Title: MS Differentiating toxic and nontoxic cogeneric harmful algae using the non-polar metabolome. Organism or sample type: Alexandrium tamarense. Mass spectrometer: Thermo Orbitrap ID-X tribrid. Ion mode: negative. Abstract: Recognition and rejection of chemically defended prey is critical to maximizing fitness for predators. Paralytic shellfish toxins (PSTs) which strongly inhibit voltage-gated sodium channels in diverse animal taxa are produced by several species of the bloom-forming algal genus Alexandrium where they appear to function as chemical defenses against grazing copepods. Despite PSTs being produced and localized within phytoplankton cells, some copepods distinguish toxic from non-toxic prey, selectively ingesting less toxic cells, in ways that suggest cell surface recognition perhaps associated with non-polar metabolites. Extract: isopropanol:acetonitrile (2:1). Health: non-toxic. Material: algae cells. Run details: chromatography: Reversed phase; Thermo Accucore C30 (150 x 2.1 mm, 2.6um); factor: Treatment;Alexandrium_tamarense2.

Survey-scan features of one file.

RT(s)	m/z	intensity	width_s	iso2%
57	387.185	5.2e5	5	-
57	688.326	3.3e5	4	-
57	843.467	2.9e5	5	-
57	170.833	2.7e5	39	-
57	497.222	2.4e5	10	-
57	399.239	2.4e5	14	-
57	807.490	2.3e5	4	-
57	383.207	2.1e5	10	-
57	573.291	1.8e5	13	-
57	381.192	1.7e5	10	-
57	459.260	1.6e5	8	-
57	425.255	1.6e5	15	-
57	229.145	1.4e5	9	-
58	495.261	3.6e5	10	-
58	313.202	2.5e5	13	-
58	343.212	2.1e5	10	-
58	748.428	2.0e5	4	-
58	441.250	2.0e5	11	-
58	571.275	2.0e5	10	-
58	397.223	1.9e5	11	-
58	914.531	1.7e5	5	-
58	173.926	1.7e5	18	-
58	235.134	2.0e5	7	-
58	243.161	1.9e5	12	-
58	455.265	1.8e5	16	-
58	689.177	1.5e5	8	-
58	381.228	1.5e5	12	-
59	174.956	5.6e5	24	-
59	493.245	4.4e5	8	-
59	339.217	3.6e5	18	-
59	684.327	3.4e5	7	-
59	357.228	2.5e5	13	-
59	843.413	2.4e5	6	-
59	309.171	2.0e5	15	-
59	662.240	1.9e5	5	-
59	723.400	1.7e5	9	-
59	173.435	1.5e5	11	-
59	487.292	1.4e5	15	-
59	672.269	7.1e5	6	-
59	355.212	2.7e5	12	-
59	687.180	2.0e5	8	-
59	651.203	1.7e5	7	-
59	411.185	1.5e5	7	-
59	525.272	1.4e5	7	-
60	589.334	5.7e5	7	-
60	271.192	4.0e5	9	-
60	269.176	2.5e5	12	-
60	373.202	1.8e5	11	-
60	389.200	1.7e5	6	-
60	497.276	1.6e5	14	-
60	415.307	1.5e5	8	-
60	776.499	1.4e5	4	-
60	483.261	1.4e5	12	-
60	311.187	8.0e5	10	-
60	359.126	4.6e5	8	48
60	281.176	1.6e5	11	-
60	305.176	1.6e5	9	-
61	437.143	4.0e5	8	-
61	632.365	2.1e5	6	-
61	685.330	1.4e5	6	-
61	327.218	2.9e5	16	-
61	323.150	1.9e5	16	-
61	191.108	1.4e5	7	-
62	437.201	3.6e5	14	-
62	369.228	2.3e5	19	-
62	263.129	2.2e5	13	-
62	622.359	1.6e5	14	-
62	351.181	1.5e5	15	-
63	457.281	2.6e5	14	-
63	807.436	2.0e5	11	-
63	409.223	1.7e5	14	-
63	285.207	4.4e5	9	-
63	443.265	1.7e5	18	-
63	439.270	1.4e5	22	-
64	720.307	1.9e5	6	-
64	642.290	4.4e5	6	41
64	1158.622	4.0e5	6	-
64	1113.708	3.8e5	10	-
64	295.192	1.4e5	9	-
65	766.297	4.1e5	6	-
65	652.319	4.0e5	9	-
65	445.245	3.3e5	14	-
65	645.309	2.7e5	6	-
65	1167.657	1.9e5	4	-
65	420.250	1.7e5	8	-
65	477.250	1.5e5	19	-
65	988.526	1.4e5	5	-
65	283.192	6.4e5	9	-
65	769.316	2.2e5	6	-
65	385.259	2.1e5	23	-
65	401.255	1.9e5	12	-
65	534.229	1.7e5	9	-
65	483.297	1.4e5	30	-
66	293.176	7.1e5	8	-
66	655.338	2.2e5	11	-
66	469.281	1.6e5	20	-
66	493.318	4.8e5	9	-
66	843.467	2.3e5	7	33
66	1067.702	1.6e5	18	-
66	808.494	1.4e5	7	-
